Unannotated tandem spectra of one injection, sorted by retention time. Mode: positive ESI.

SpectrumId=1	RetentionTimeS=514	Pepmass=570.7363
   ProductMz      int [%]
=========================
     81.0305           44
     99.0819           46
    101.0930           29
    108.0849          100
    117.0902           92
    137.1081           32
    175.1382           49
    186.1265           32
    215.1492           55
    217.1608           25
    233.1786           38
    317.1693           42
    319.1843           25
    389.2465           35

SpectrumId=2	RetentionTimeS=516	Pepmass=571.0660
   ProductMz      int [%]
=========================
     81.0299           66
     99.0814           65
    108.0864          100
    115.0751           90
    117.0922           85
    137.1060           83
    157.1021           65
    175.1302           65
    195.8042           37
    215.1493           41
    233.1726           53
    244.1640           44
    273.1870           38
    447.2893           61

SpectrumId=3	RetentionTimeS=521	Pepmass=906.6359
   ProductMz      int [%]
=========================
    117.0917           56
    175.1328           37
    233.1727           33
    244.1655           42
    259.1736           40
    273.1873           48
    360.2512           44
    419.2625           33
    563.3811           33
    651.4272           35
    679.4591           34
    902.6009           66
    903.1066          100
    903.6031           71

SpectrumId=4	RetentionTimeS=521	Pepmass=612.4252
   ProductMz      int [%]
=========================
     81.0328           48
     87.0443           50
     99.0821           58
    115.0764           81
    117.0904           52
    166.1252           44
    175.1324           91
    233.1785           66
    273.1869           50
    395.2531           73
    409.2662           53
    424.2752           45
    609.3812          100
    610.0633           62

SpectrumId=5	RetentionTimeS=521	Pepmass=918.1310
   ProductMz      int [%]
=========================
    117.0889            2
    175.1338            2
    233.1762            2
    320.2383            1
    737.4965            2
    844.5918            2
    845.0863            2
    873.0951            1
    915.1509            3
    915.6470            4
    915.9916            1
    916.1481            3
    916.6212           10
    918.1278          100

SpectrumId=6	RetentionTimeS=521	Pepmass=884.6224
   ProductMz      int [%]
=========================
    115.0741           30
    117.0895           42
    175.1335           46
    244.1640           31
    266.1796           46
    273.1853           49
    302.2096           36
    505.3368           41
    563.3752           33
    621.4153           50
    737.5016           38
    880.5870           73
    881.0960          100
    881.6065           80

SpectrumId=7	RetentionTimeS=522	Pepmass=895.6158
   ProductMz      int [%]
=========================
     87.0455            2
    101.0972            2
    115.0774            2
    117.0904            5
    137.1064            2
    157.1259            1
    175.1341            3
    233.1757            5
    291.2184            2
    349.2600            2
    892.6276            1
    893.1355            5
    893.6420            7
    895.6143          100

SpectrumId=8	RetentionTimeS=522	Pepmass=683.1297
   ProductMz      int [%]
=========================
    108.0861            4
    115.0782            5
    117.0919            6
    137.1092            4
    161.1182            3
    166.1272            4
    175.1322            6
    195.1476            4
    233.1739            5
    291.2162            3
    679.4583            4
    681.1403            3
    681.4739            6
    683.1235          100

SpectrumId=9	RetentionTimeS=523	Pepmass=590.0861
   ProductMz      int [%]
=========================
     81.0296           44
     87.0453           49
    108.0868          100
    117.0921           93
    137.1063           54
    166.1281           57
    175.1326           59
    186.1231           53
    195.8033           58
    233.1718           63
    281.2945           64
    310.3141           60
    505.3306           43
    587.5535           74

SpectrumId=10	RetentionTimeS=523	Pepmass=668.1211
   ProductMz      int [%]
=========================
     89.0597            4
     99.0800            4
    101.0932            4
    108.0854            6
    117.0903            6
    137.1076            8
    166.1293            4
    175.1328            5
    233.1796            5
    665.4208            4
    665.4681            4
    666.4394            4
    666.4618            5
    668.1141          100

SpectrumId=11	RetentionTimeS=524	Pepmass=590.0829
   ProductMz      int [%]
=========================
     81.0314           42
    108.0857           86
    117.0893           51
    137.1062          100
    157.1029           45
    166.1297           54
    175.1342           81
    195.1453           57
    215.1511           36
    233.1740           89
    244.1649           39
    273.1877           43
    447.2925           61
    587.5416           39

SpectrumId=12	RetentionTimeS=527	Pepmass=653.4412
   ProductMz      int [%]
=========================
     87.0453            4
     99.0781            4
    108.0869           10
    115.0740            4
    117.0904            8
    137.1084            5
    175.1288            5
    177.1109            2
    233.1745            5
    282.1851            2
    507.3134            3
    651.4245            3
    651.7784            2
    653.4385          100
